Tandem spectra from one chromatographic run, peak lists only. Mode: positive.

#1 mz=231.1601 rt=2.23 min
{"peaks": [[84.0257, 18], [84.0610, 8], [86.0774, 97], [87.0803, 11], [110.0515, 7], [116.0541, 100], [117.0570, 13], [132.0853, 7], [136.0654, 4]]}

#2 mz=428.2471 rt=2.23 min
{"peaks": [[84.0608, 5], [86.0770, 14], [129.0870, 5], [130.0349, 9], [147.0620, 50], [157.1180, 12], [227.0913, 9], [244.1198, 100], [245.1216, 10]]}

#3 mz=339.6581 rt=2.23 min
{"peaks": [[86.0754, 30], [110.0534, 100], [120.0641, 97], [129.0855, 30], [147.0604, 49], [155.0770, 28], [175.1063, 27], [227.0913, 33], [244.1177, 29], [249.0910, 25], [266.1153, 70], [288.1022, 27], [305.1284, 36], [323.1403, 48]]}

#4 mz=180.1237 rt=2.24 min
{"peaks": [[84.0613, 100], [84.9409, 8], [85.0614, 15], [86.0793, 13], [104.0291, 8], [113.9478, 9], [115.9545, 7], [118.9296, 8], [129.0851, 14], [131.9588, 7], [136.9195, 10], [152.9353, 8], [165.0947, 10], [172.0154, 7]]}

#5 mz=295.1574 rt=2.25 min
{"peaks": [[84.0256, 23], [84.0612, 57], [86.0773, 100], [102.0362, 20], [107.0296, 16], [110.0552, 29], [120.0647, 90], [129.0863, 27], [136.0603, 32], [146.0134, 12], [165.0393, 19], [166.0743, 25], [167.0775, 11], [235.1044, 13]]}

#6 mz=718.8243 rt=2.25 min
{"peaks": [[86.0405, 15], [130.0356, 12], [244.1192, 26], [300.1129, 21], [444.2448, 11], [492.1968, 13], [511.2526, 21], [544.4335, 10], [654.7950, 100], [655.2973, 57], [655.7981, 29], [656.3082, 11], [715.3403, 10], [718.8190, 24]]}

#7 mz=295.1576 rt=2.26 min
{"peaks": [[83.0395, 5], [84.0271, 7], [84.0624, 25], [86.0776, 100], [102.0378, 7], [110.0543, 26], [112.0721, 8], [120.0638, 39], [123.0257, 7], [129.0856, 11], [136.0607, 21], [165.0399, 8], [182.0711, 9], [241.1178, 6]]}

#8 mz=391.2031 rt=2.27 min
{"peaks": [[84.0248, 16], [84.0608, 27], [86.0771, 15], [110.0541, 30], [116.0549, 13], [129.0861, 19], [164.0931, 17], [189.0734, 12], [212.1162, 17], [230.1278, 100], [231.1305, 11], [307.1570, 23], [309.1746, 13], [355.1787, 19]]}

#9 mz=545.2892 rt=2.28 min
{"peaks": [[84.0244, 12], [86.0398, 14], [110.0542, 13], [119.0654, 24], [129.0869, 18], [155.0670, 12], [171.0625, 24], [195.0636, 12], [213.0763, 11], [215.1283, 100], [230.1033, 64], [316.1794, 16], [331.1543, 15], [375.1458, 12]]}

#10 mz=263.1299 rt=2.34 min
{"peaks": [[84.0252, 16], [84.0611, 39], [86.0772, 100], [91.0361, 15], [110.0546, 27], [112.0687, 14], [120.0638, 37], [129.0869, 24], [136.0593, 11], [147.0979, 18], [157.1222, 12], [166.0750, 7], [244.1582, 13], [263.1311, 10]]}

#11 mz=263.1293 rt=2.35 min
{"peaks": [[84.0252, 10], [84.0615, 42], [86.0773, 100], [91.0347, 22], [98.0428, 12], [110.0530, 19], [119.0328, 7], [120.0641, 29], [129.0864, 32], [130.0714, 12], [136.0610, 8], [147.0971, 22], [157.1189, 16], [244.1536, 19]]}

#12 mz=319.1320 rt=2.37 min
{"peaks": [[84.0248, 10], [84.0614, 29], [86.0770, 20], [110.0539, 52], [120.0643, 22], [122.0435, 100], [129.0860, 32], [136.0582, 8], [156.0615, 26], [160.0729, 11], [172.0749, 8], [214.0856, 11], [231.1130, 36], [277.1212, 10]]}

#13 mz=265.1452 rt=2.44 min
{"peaks": [[103.0365, 8], [104.0373, 3], [116.0536, 24], [120.0644, 100], [121.0667, 9], [129.0868, 5], [166.0727, 12]]}

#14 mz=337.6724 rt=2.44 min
{"peaks": [[84.0247, 8], [86.0780, 8], [120.0643, 15], [129.0875, 13], [130.0339, 25], [136.0609, 24], [143.1037, 69], [147.0618, 48], [171.0993, 14], [227.0944, 16], [233.1193, 39], [244.1197, 100], [245.1228, 10], [261.1136, 18]]}

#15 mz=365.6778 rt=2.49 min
{"peaks": [[84.0613, 51], [86.0782, 100], [110.0539, 29], [120.0661, 53], [129.0890, 46], [136.0608, 40], [155.0688, 25], [156.0631, 25], [167.0687, 28], [187.1310, 27], [217.1244, 26], [226.1441, 34], [244.1568, 40], [272.1325, 28]]}

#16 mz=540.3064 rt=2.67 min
{"peaks": [[86.0775, 21], [141.0856, 8], [155.1040, 12], [183.1001, 10], [200.1282, 83], [201.1315, 13], [215.1283, 100], [216.1316, 12], [228.1232, 16], [308.1902, 21], [316.1791, 11], [391.2279, 12], [409.2381, 8], [537.3052, 11]]}

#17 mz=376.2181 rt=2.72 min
{"peaks": [[86.0775, 33], [98.0428, 4], [120.0639, 66], [146.0096, 4], [169.1205, 5], [178.1205, 4], [183.1363, 9], [184.1397, 7], [185.1519, 12], [217.1245, 18], [229.1445, 100], [230.1485, 10], [245.1181, 5], [376.2147, 4]]}

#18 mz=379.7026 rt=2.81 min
{"peaks": [[102.0374, 15], [118.0695, 28], [120.0634, 24], [143.1029, 38], [171.0997, 30], [199.0963, 33], [217.1224, 100], [218.1260, 19], [227.0923, 55], [229.1066, 29], [245.1196, 71], [268.1580, 43], [326.1615, 13], [344.1749, 36]]}

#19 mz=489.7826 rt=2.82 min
{"peaks": [[86.0765, 23], [173.1147, 50], [198.1105, 9], [226.1085, 47], [229.1447, 100], [230.1485, 18], [243.0991, 7], [263.1302, 8], [326.2007, 61], [327.2044, 11], [340.1554, 61], [341.1543, 13], [425.2462, 16], [453.2427, 24]]}

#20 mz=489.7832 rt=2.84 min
{"peaks": [[86.0774, 47], [173.1156, 67], [201.1110, 16], [226.1059, 41], [227.1123, 9], [229.1450, 100], [230.1463, 24], [326.2008, 73], [327.2028, 20], [340.1542, 61], [341.1558, 15], [425.2480, 14], [453.2436, 40], [454.2457, 11]]}

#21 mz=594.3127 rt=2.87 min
{"peaks": [[86.0769, 16], [120.0639, 7], [136.0607, 7], [216.1134, 7], [245.1040, 100], [246.1060, 15], [279.1615, 15], [307.1545, 7], [317.1340, 11], [342.1747, 25], [365.2126, 7], [455.2639, 23], [583.3216, 25], [584.3237, 14]]}

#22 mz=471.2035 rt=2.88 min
{"peaks": [[86.0766, 24], [116.0541, 16], [120.0641, 33], [129.0496, 19], [171.0634, 21], [183.1361, 16], [189.0749, 24], [212.0950, 16], [217.0707, 14], [217.1272, 10], [229.1443, 100], [230.1459, 14], [364.1108, 10], [448.6745, 10]]}

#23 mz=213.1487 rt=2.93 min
{"peaks": [[81.0496, 6], [84.0609, 24], [84.9399, 8], [86.0767, 15], [100.0573, 18], [113.0132, 9], [114.0750, 27], [140.1279, 100], [141.1350, 11], [154.0564, 9], [168.1273, 8], [171.0930, 5], [186.1553, 7], [213.1484, 9]]}

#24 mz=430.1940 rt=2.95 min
{"peaks": [[84.0250, 14], [86.0768, 12], [287.1514, 11], [310.1510, 63], [310.6612, 10], [316.1449, 8], [330.1310, 17], [349.6571, 12], [380.6573, 100], [381.1583, 31], [381.6587, 16], [407.6896, 11], [423.1853, 11], [430.1926, 96]]}

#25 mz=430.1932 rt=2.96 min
{"peaks": [[84.0252, 15], [86.0776, 48], [215.1301, 10], [261.1190, 22], [270.1284, 13], [296.1529, 12], [310.1521, 24], [330.1343, 29], [380.6576, 100], [381.1598, 44], [381.6609, 17], [407.6914, 15], [428.2306, 12], [430.1962, 54]]}

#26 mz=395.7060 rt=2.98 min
{"peaks": [[86.0786, 49], [120.0639, 100], [136.0604, 41], [155.0662, 61], [217.1211, 66], [218.1261, 31], [229.1415, 59], [233.1226, 18], [245.1142, 35], [253.1324, 16], [253.1610, 20], [302.1408, 19], [318.1343, 28], [338.1663, 18]]}

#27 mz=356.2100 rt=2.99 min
{"peaks": [[86.0769, 100], [120.0655, 16], [129.0490, 26], [141.0882, 20], [172.0987, 63], [176.0539, 14], [181.0831, 18], [182.0828, 15], [197.1145, 71], [239.0551, 19], [249.1099, 15], [266.1491, 18], [271.9422, 18], [308.0757, 17]]}

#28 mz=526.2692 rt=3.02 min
{"peaks": [[86.0768, 10], [116.0536, 10], [136.0585, 7], [155.0663, 21], [229.1442, 100], [235.1362, 13], [245.1195, 11], [313.1463, 17], [341.1430, 14], [343.1594, 13], [371.1496, 8], [376.6751, 9], [399.1957, 11], [425.2106, 8]]}

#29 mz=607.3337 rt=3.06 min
{"peaks": [[86.0767, 11], [136.0601, 11], [183.1386, 13], [185.1522, 16], [213.0757, 12], [213.1482, 15], [217.1228, 11], [230.1030, 100], [231.1065, 13], [245.1183, 9], [252.1284, 6], [337.2155, 22], [365.2159, 13], [594.3305, 6]]}

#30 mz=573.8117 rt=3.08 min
{"peaks": [[98.0419, 5], [120.0628, 4], [126.0384, 7], [171.1350, 38], [199.1333, 19], [217.1212, 5], [425.2044, 11], [426.2138, 33], [426.7148, 16], [427.2157, 6], [474.7416, 100], [475.2429, 54], [475.7447, 14], [476.2446, 5]]}

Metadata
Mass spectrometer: maXis
Medium: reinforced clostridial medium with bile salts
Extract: methanol
Method: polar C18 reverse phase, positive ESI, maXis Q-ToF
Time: 72 h anaerobic incubation
Strain: Lactobacillus jensenii EX849587VC03
Run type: medium control
Title: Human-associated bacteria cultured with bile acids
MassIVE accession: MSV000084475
